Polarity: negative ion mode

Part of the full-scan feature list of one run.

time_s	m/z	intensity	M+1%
47	720.691	1.3e2	-
47	616.762	1.2e2	-
47	214.922	9.8e1	-
47	297.892	7.2e1	-
47	384.842	6.0e1	-
47	1310.390	1.5e2	-
47	129.965	7.7e1	-
48	128.958	2.4e3	-
48	806.609	9.1e2	-
48	808.610	6.6e2	-
48	890.573	6.3e2	-
48	722.647	5.8e2	-
48	638.689	5.8e2	-
48	892.575	5.5e2	-
48	554.725	5.4e2	-
48	974.535	4.1e2	-
48	724.644	3.9e2	-
48	976.537	3.8e2	-
48	640.683	3.6e2	-
48	556.726	2.7e2	-
48	1144.464	2.2e2	-
48	894.575	2.1e2	-
48	706.675	8.1e1	-
48	964.521	6.3e1	-
48	1042.522	5.9e1	-
48	302.840	7.1e2	-
48	386.803	5.8e2	-
48	130.960	2.4e2	-
48	902.501	1.9e2	-
49	676.879	5.2e1	-
49	173.105	4.9e2	-
49	131.083	1.9e2	-
50	104.034	8.6e2	-
50	131.046	5.5e2	-
50	145.060	1.1e3	-
50	333.062	2.4e2	-
50	127.050	2.1e2	-
51	245.046	3.7e2	-
51	128.037	1.2e2	-
51	162.939	1.3e3	-
51	195.051	1.7e2	-
51	472.752	9.3e1	-
51	434.803	8.8e1	-
52	259.024	1.1e2	-
52	102.056	6.6e1	-
52	469.785	5.3e1	-
52	107.994	5.1e1	-
53	165.040	9.7e1	-
54	279.056	8.8e1	-
54	309.067	5.1e1	-
54	135.030	9.8e1	-
55	318.743	1.9e2	-
55	603.003	1.4e2	-
55	738.933	5.6e1	-
55	565.049	7.0e2	16
55	316.742	4.3e2	-
55	126.907	1.4e2	-
56	232.889	2.3e2	-
56	606.074	1.8e2	-
56	267.073	1.1e2	-
56	262.062	9.3e1	-
56	819.154	5.0e2	44
56	405.112	3.0e2	-
56	575.012	2.3e2	-
56	517.150	1.5e2	-
56	955.072	1.5e2	-
56	1262.235	9.5e1	-
56	945.111	7.5e1	-
57	764.143	2.2e3	29
57	404.101	1.7e3	-
57	341.104	1.6e3	-
57	781.200	1.5e3	25
57	683.225	9.4e2	-
57	601.133	9.1e2	23
57	1161.270	8.6e2	45
57	566.159	7.4e2	-
57	440.087	5.6e2	-
57	376.038	5.1e2	-
57	926.199	4.9e2	-
57	1503.394	3.7e2	70
57	943.258	2.9e2	-
57	441.083	2.6e2	-
57	746.229	2.3e2	-
57	179.056	2.2e2	-
57	1004.227	2.0e2	-
57	1323.326	1.6e2	-
57	539.138	1.6e2	-
57	643.175	1.0e2	-
57	1164.268	9.1e1	-
57	194.935	7.5e1	-
57	524.982	6.1e1	-
57	424.027	1.3e3	-
57	423.034	1.3e3	-
57	175.024	6.3e2	-
57	209.067	3.2e2	-
57	342.114	3.0e2	25
57	337.080	3.0e2	14
57	503.165	2.7e2	21
57	883.019	2.4e2	-
57	115.004	2.1e2	-
57	900.078	2.1e2	-
57	189.005	1.7e2	-
57	531.123	1.5e2	-
57	358.033	1.1e2	-
57	323.031	8.5e1	-
57	113.030	6.7e1	-
57	620.032	6.3e1	-
58	557.952	3.9e2	-
58	540.058	2.3e2	-
58	559.952	1.0e2	-
58	491.988	6.9e1	-
58	558.962	5.7e1	-
58	477.034	6.0e1	-
59	133.015	2.2e2	-
59	693.886	5.3e1	-
59	535.044	6.4e1	-
59	710.936	5.4e1	-
60	612.960	7.5e1	-
60	945.134	4.6e1	-
61	700.971	5.6e1	-
62	477.034	5.5e1	-
63	342.111	5.6e1	-
63	492.993	4.8e1	-
68	503.167	1.3e2	19
77	557.954	5.9e1	-
78	424.026	8.8e2	12
78	423.033	8.8e2	-
78	819.019	1.8e2	-
78	821.026	7.3e1	-
78	781.061	5.0e1	-
80	337.082	8.8e1	-
81	493.951	5.1e1	-
82	1152.019	6.4e1	48
82	345.911	5.0e1	-
84	757.018	5.4e2	25
84	1154.025	4.7e1	-
84	274.993	1.2e2	14
84	767.979	5.4e1	-
85	740.046	5.5e1	-
85	438.993	5.4e1	-
85	259.015	1.8e2	-
85	637.102	1.0e2	-
85	1421.156	9.3e1	-
85	1114.051	6.3e1	42
85	867.945	6.3e1	-
85	1422.139	4.8e1	-
86	357.991	3.5e3	-
86	755.018	1.7e3	29
86	718.057	1.9e2	-
86	719.060	1.4e2	-
86	759.020	9.1e1	-
86	772.982	7.9e1	-
86	508.912	5.8e1	-
86	1135.033	4.6e1	-
86	743.022	5.6e1	-
87	1024.150	1.2e3	36
87	770.983	1.6e2	-
87	1077.066	7.2e1	51
87	1423.128	6.3e1	-
87	1690.262	4.7e1	-
87	1436.109	4.6e1	-
87	665.114	1.1e2	40
87	869.943	4.9e1	-
88	703.069	7.2e1	32
88	306.080	1.3e2	-
88	815.996	6.1e1	-
89	718.049	1.7e2	-
91	137.009	4.6e1	-
91	540.057	1.5e2	-
91	456.950	1.1e2	-
91	691.016	5.5e1	-
92	1380.172	5.2e1	-
92	1021.143	1.9e2	45
92	438.996	4.6e1	-
93	345.916	7.1e1	-
93	428.957	5.8e1	-
94	759.012	7.8e1	-
96	739.047	2.7e2	-
96	758.022	1.4e2	-
96	870.944	6.0e1	-
96	774.984	5.2e1	-
97	741.028	2.9e2	-
97	771.974	2.6e2	-
98	849.936	7.3e1	-
98	850.945	6.7e1	-
98	274.993	2.1e2	10
98	1101.078	4.8e1	-
99	1137.018	4.7e1	103
99	690.020	2.6e2	-
99	290.985	1.0e2	-
99	773.982	5.8e1	-
99	1116.059	5.0e1	-
100	359.021	2.3e3	-
100	360.016	2.1e3	-
100	358.473	1.1e3	-
100	769.975	1.0e3	29
100	437.986	8.3e2	15
100	116.018	2.2e2	6
100	637.109	1.8e2	29
100	362.036	1.0e2	-
100	868.951	1.0e2	-
100	867.945	1.0e2	-
100	290.990	9.7e1	-
100	227.023	8.0e1	-
100	607.908	7.4e1	-
100	743.022	6.5e1	-
100	180.000	5.2e1	-
100	517.941	4.9e1	-
100	358.601	1.2e3	-
100	1130.022	9.4e2	51
100	717.064	7.9e2	28
100	1129.017	4.8e2	-
100	259.014	3.7e2	-
100	358.318	2.7e2	-
100	161.987	2.4e2	-
100	274.992	2.2e2	10
100	797.021	1.5e2	-
100	362.032	1.2e2	-
100	241.004	1.1e2	-
100	767.984	9.6e1	-
100	1100.066	9.2e1	-
100	1136.032	7.2e1	-
100	195.975	6.0e1	-
100	520.081	5.9e1	-
100	278.072	5.9e1	-
100	359.231	5.4e1	-
100	517.948	4.9e1	-
101	1114.058	1.0e2	-
101	248.849	1.0e2	-
101	742.029	8.2e1	-
101	834.982	6.0e1	-
101	1102.056	4.8e1	-
101	361.045	2.3e2	-
101	740.045	6.7e1	-
101	527.971	5.9e1	-
102	1135.019	8.5e1	-
103	774.971	4.9e1	-
104	772.980	1.4e2	-
104	526.952	1.3e2	-
105	970.188	1.3e2	32
106	456.949	9.1e1	30
107	631.177	4.7e1	-
112	763.221	2.4e2	24
113	649.107	2.1e2	-
113	669.059	5.7e1	-
113	611.138	5.1e3	-
113	612.150	1.4e3	56
113	665.065	4.8e2	37
113	664.059	4.5e2	-
113	709.115	2.4e2	-
113	970.181	2.3e2	39
113	649.101	2.0e2	-
113	306.077	1.2e2	-
113	1223.306	1.1e2	-
113	635.110	9.3e1	-
113	711.092	8.9e1	-
113	633.125	7.2e1	29
113	762.026	5.9e1	-
113	651.105	5.7e1	-
113	631.170	5.3e1	-
113	593.138	5.2e1	-
113	1278.222	4.6e1	39
114	631.185	6.4e1	-
114	482.109	4.9e1	-
114	1339.432	6.4e1	-
115	1059.338	5.2e1	-
115	326.116	5.3e1	-
118	645.191	2.6e2	-
118	646.187	7.1e1	-
119	763.217	2.2e2	-
120	450.060	7.9e1	-
121	647.206	2.1e2	-
125	777.244	5.0e1	-
126	645.191	2.4e2	33
127	1323.421	5.7e1	-
128	520.080	5.6e1	-
131	340.130	9.4e1	-
131	611.151	8.7e1	-
133	303.075	4.7e1	-
136	362.037	6.6e1	-
137	643.120	2.5e2	30
137	373.047	6.3e2	-
137	470.965	1.1e2	-
138	374.043	4.9e2	15
139	536.118	2.6e2	20
140	536.114	2.0e2	26
140	147.065	6.9e1	-
144	464.074	3.1e2	-
144	481.062	2.6e2	18
146	208.063	1.1e2	-
147	357.086	8.9e1	-
148	303.074	1.2e2	-
151	309.120	2.9e2	-
154	338.091	4.9e1	-
155	407.036	8.3e2	-
155	409.039	1.5e2	-
155	479.047	1.1e2	-
155	408.030	8.3e2	-
155	422.027	4.3e2	18
155	463.049	1.6e2	-
155	477.026	9.5e1	-
156	504.949	1.3e2	22
160	315.073	4.5e2	17
161	374.059	4.0e2	15
161	137.010	4.6e1	-
163	218.104	5.9e1	-
166	138.056	1.0e2	-
166	279.957	4.6e1	-
170	404.006	1.4e2	-
172	478.083	2.2e3	20
172	353.101	1.2e2	-
172	577.005	8.4e1	-
172	197.047	5.8e1	-
174	137.009	4.8e1	-
175	385.120	7.3e1	-
175	593.169	5.5e1	-
178	727.196	3.0e2	37
179	386.059	1.9e2	-
179	472.152	4.6e1	-
180	355.105	5.7e1	-
186	408.046	5.6e1	-
188	436.041	1.1e2	-
189	508.101	2.3e2	20
189	700.197	1.1e2	-
190	324.140	1.9e2	-
190	377.056	7.7e1	-
192	286.067	2.5e2	-
192	384.988	1.3e2	-
192	429.987	1.2e2	-
192	625.049	1.2e2	-
193	153.019	1.3e2	-
193	152.012	9.4e1	-
193	371.104	1.1e2	-
193	203.086	7.9e1	-
194	371.099	1.0e2	-
194	137.020	1.0e2	-
197	388.075	1.1e2	-
198	551.176	2.0e2	33
202	591.025	3.4e2	-
202	593.026	8.9e1	-
202	1007.189	6.1e1	-
203	985.218	4.7e2	37
203	1038.134	2.6e2	-
203	492.627	1.6e2	-
203	1040.129	1.2e2	-
203	1534.253	6.9e1	-
203	493.091	3.8e3	-
203	494.099	3.4e3	12
203	428.107	4.5e2	22
203	572.066	3.2e2	-
203	1487.198	1.5e2	-
203	962.145	1.0e2	41
203	574.060	6.5e1	-
204	940.168	8.6e2	39
204	993.083	3.6e2	39
204	860.214	1.9e2	-
204	1442.158	1.8e2	-
204	259.015	9.8e1	-
204	290.986	9.1e1	-
204	248.849	8.6e1	-
204	927.118	7.3e1	-
204	1091.050	5.1e1	-
204	448.048	2.8e3	-
204	449.037	2.0e3	-
204	447.690	6.1e2	-
204	815.160	4.4e2	42
204	895.119	4.0e2	-
204	948.034	3.4e2	41
204	388.075	3.0e2	-
204	447.555	2.8e2	-
204	479.049	2.7e2	-
204	527.009	2.0e2	-
204	917.098	1.1e2	-
204	463.054	1.0e2	-
204	919.082	9.8e1	-
204	933.075	6.9e1	53
204	477.040	6.2e1	-
204	1396.113	5.5e1	-
204	1399.108	5.3e1	-
205	450.055	3.1e2	-
205	545.977	1.6e2	-
206	451.056	2.4e2	-
206	537.203	1.2e2	-
206	452.053	5.8e1	-
206	223.061	6.1e2	-
206	385.118	1.9e2	23
206	137.022	1.8e2	-
206	208.041	5.8e1	-
206	299.081	5.3e1	-
208	478.090	6.0e1	-
209	551.184	4.8e1	-
212	388.075	3.7e2	-
212	494.102	4.7e1	-
213	446.117	1.6e2	-
213	247.063	1.3e2	-
214	755.204	2.8e2	36
215	323.136	4.9e1	-
221	683.255	1.1e2	-
222	508.100	2.2e2	-
222	247.060	1.5e2	-
